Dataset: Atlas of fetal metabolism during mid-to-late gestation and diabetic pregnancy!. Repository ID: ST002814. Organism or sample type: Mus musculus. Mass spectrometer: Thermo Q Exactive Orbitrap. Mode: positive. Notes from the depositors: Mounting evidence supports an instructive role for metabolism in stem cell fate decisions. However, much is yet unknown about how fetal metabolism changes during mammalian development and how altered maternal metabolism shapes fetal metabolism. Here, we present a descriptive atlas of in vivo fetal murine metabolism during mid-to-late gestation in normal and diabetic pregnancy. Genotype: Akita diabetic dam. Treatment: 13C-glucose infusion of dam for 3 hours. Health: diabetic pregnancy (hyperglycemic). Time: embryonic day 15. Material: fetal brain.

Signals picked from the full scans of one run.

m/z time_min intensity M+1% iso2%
397.092 7.60 1.1e5 - -
186.105 7.60 1.0e5 - -
419.142 7.60 8.6e4 - -
291.073 7.60 6.7e4 - -
160.107 7.65 1.3e5 - -
220.080 7.65 1.3e5 - -
318.128 7.65 1.1e5 - -
252.052 7.65 9.5e4 - -
219.096 7.65 8.9e4 - -
276.083 7.65 5.8e4 - -
168.032 7.70 2.0e5 - -
293.090 7.70 1.9e5 - -
310.054 7.70 1.5e5 - -
296.115 7.70 9.7e4 - -
288.022 7.70 8.8e4 - -
162.111 7.70 8.2e4 - -
230.139 7.70 7.8e4 - -
172.115 7.70 7.4e4 - -
575.138 7.75 2.2e5 32 -
184.036 7.75 2.0e5 - -
361.180 7.75 1.2e5 - -
273.073 7.75 1.0e5 - -
308.089 7.75 8.8e4 - -
330.139 7.75 7.3e4 - -
581.158 7.75 7.1e4 - -
104.056 7.75 6.7e4 - -
104.074 7.80 2.4e5 - -
503.128 7.80 1.5e5 - -
441.145 7.80 1.3e5 - -
393.115 7.80 1.1e5 - -
104.064 7.80 1.1e5 - -
758.201 7.80 1.0e5 - -
148.048 7.80 9.3e4 - -
212.127 7.80 9.2e4 - -
104.085 7.80 7.5e4 - -
154.043 7.80 5.5e4 - -
148.042 7.84 2.4e5 - -
105.067 7.84 1.8e5 - -
477.158 7.84 1.7e5 - -
686.192 7.84 8.7e4 - -
119.089 7.84 7.7e4 - -
148.109 7.84 5.7e4 - -
104.074 7.89 2.4e5 - -
104.083 7.89 2.3e5 - -
309.086 7.89 1.7e5 - -
339.106 7.89 1.6e5 - -
198.051 7.89 1.4e5 - -
149.057 7.89 1.3e5 - -
287.135 7.89 1.2e5 - -
104.098 7.89 1.1e5 - -
320.216 7.89 1.1e5 - -
156.041 7.89 8.9e4 - -
80.973 7.89 8.2e4 - -
342.200 7.89 7.2e4 - -
191.163 7.89 7.0e4 - -
654.202 7.94 1.5e5 - -
86.096 7.94 1.5e5 - -
148.107 7.94 1.0e5 - -
283.281 7.94 8.3e4 - -
71.073 7.94 6.9e4 - -
91.783 7.94 6.3e4 - -
104.106 7.94 6.1e4 - -
98.981 7.94 5.2e4 - -
128.070 7.94 5.1e4 - -
86.095 7.94 5.0e4 - -
367.063 7.99 2.1e5 - -
550.202 7.99 1.9e5 - -
148.012 7.99 1.6e5 - -
185.102 7.99 1.5e5 - -
104.043 7.99 1.5e5 - -
265.138 7.99 1.3e5 - -
317.162 7.99 6.1e4 - -
377.148 7.99 4.1e4 - -
339.140 8.04 2.2e5 - -
389.119 8.04 2.1e5 - -
336.138 8.04 1.6e5 - -
493.120 8.04 1.5e5 - -
136.050 8.04 1.4e5 - -
353.106 8.04 1.4e5 - -
203.113 8.04 1.2e5 - -
421.109 8.04 9.2e4 - -
219.096 8.09 1.4e5 - -
582.207 8.09 1.4e5 - -
222.028 8.09 1.3e5 - -
184.115 8.09 1.0e5 - -
384.112 8.09 5.5e4 - -
428.176 8.14 1.7e5 - -
88.039 8.14 1.4e5 - -
116.034 8.14 1.4e5 - -
359.146 8.14 1.1e5 - -
212.057 8.14 1.1e5 - -
301.125 8.14 7.9e4 - -
373.162 8.14 7.8e4 - -
351.107 8.14 6.4e4 - -
184.125 8.14 6.1e4 - -
298.095 8.14 6.0e4 - -
485.127 8.14 5.8e4 - -
134.027 8.14 4.8e4 - -
177.099 8.14 4.6e4 - -
113.071 8.14 4.3e4 - -
106.086 8.14 4.0e4 - -
246.078 8.20 2.3e5 - -
198.036 8.20 1.8e5 - -
198.084 8.20 8.7e4 - -
249.052 8.20 7.2e4 - -
102.128 8.20 6.4e4 - -
329.147 8.20 6.0e4 - -
176.080 8.20 5.9e4 - -
156.054 8.20 5.5e4 - -
309.127 8.20 5.4e4 - -
156.098 8.20 5.2e4 - -
326.063 8.20 4.9e4 - -
387.188 8.20 4.7e4 - -
511.093 8.25 1.5e5 - -
306.091 8.25 1.4e5 - -
302.062 8.25 1.3e5 - -
378.068 8.25 1.3e5 - -
195.002 8.25 1.1e5 - -
560.076 8.25 7.7e4 - -
279.117 8.25 6.9e4 - -
164.054 8.25 6.7e4 - -
187.018 8.25 5.0e4 - -
356.085 8.30 2.1e5 11 -
282.117 8.30 1.7e5 - -
190.046 8.30 1.5e5 - -
360.148 8.30 1.1e5 - -
306.056 8.30 1.1e5 - -
112.050 8.30 7.4e4 - -
263.048 8.30 6.7e4 - -
245.561 8.30 6.4e4 - -
340.026 8.30 5.0e4 - -
184.003 8.30 4.9e4 - -
320.072 8.30 4.5e4 - -
280.262 8.30 3.7e4 - -
443.116 8.30 3.2e4 - -
208.027 8.30 3.0e4 - -
284.051 8.30 3.0e4 - -
247.091 8.30 2.9e4 - -
205.081 8.35 1.6e5 - -
184.008 8.35 1.3e5 - -
431.070 8.35 1.3e5 - -
161.091 8.35 8.6e4 - -
264.046 8.35 7.8e4 - -
292.101 8.35 4.9e4 - -
359.094 8.35 4.4e4 - -
318.047 8.35 4.0e4 - -
316.132 8.35 4.0e4 - -
141.113 8.35 2.6e4 - -
180.077 8.35 2.5e4 - -
508.106 8.35 2.2e4 - -
337.122 8.35 1.9e4 - -
384.054 8.40 1.3e5 17 -
300.036 8.40 1.1e5 - -
305.009 8.40 9.9e4 - -
216.013 8.40 9.0e4 - -
250.091 8.40 8.1e4 - -
212.067 8.40 4.4e4 - -
160.096 8.40 3.8e4 - -
146.980 8.40 3.6e4 - -
212.027 8.40 3.4e4 - -
442.183 8.40 3.4e4 - -
313.121 8.40 3.1e4 - -
455.073 8.40 2.9e4 - -
226.037 8.40 2.6e4 - -
278.085 8.40 2.4e4 - -
234.024 8.45 2.3e5 - -
212.074 8.45 1.6e5 - -
212.031 8.45 1.4e5 - -
212.007 8.45 1.2e5 - -
445.058 8.45 1.1e5 - -
315.104 8.45 9.9e4 - -
272.053 8.45 9.5e4 - -
317.063 8.45 7.5e4 - -
483.043 8.45 6.3e4 - -
342.068 8.45 6.1e4 - -
211.961 8.45 5.5e4 - -
471.086 8.45 5.0e4 - -
282.026 8.45 4.9e4 - -
250.055 8.45 4.4e4 - -
354.105 8.45 4.1e4 - -
268.065 8.45 3.4e4 - -
206.066 8.45 3.3e4 - -
251.122 8.45 2.9e4 - -
172.071 8.45 2.8e4 - -
347.165 8.45 2.7e4 - -
405.007 8.45 2.4e4 - -
299.052 8.45 2.0e4 - -
213.131 8.45 1.4e4 - -
213.039 8.51 2.2e5 - -
290.018 8.51 1.8e5 - -
615.151 8.51 1.4e5 24 -
639.069 8.51 1.4e5 20 -
248.075 8.51 1.3e5 - -
318.128 8.51 1.0e5 20 -
195.015 8.51 7.0e4 - -
630.067 8.51 6.0e4 - -
255.063 8.51 5.6e4 - -
138.054 8.51 5.3e4 - -
422.033 8.51 4.4e4 - -
168.028 8.51 4.0e4 - -
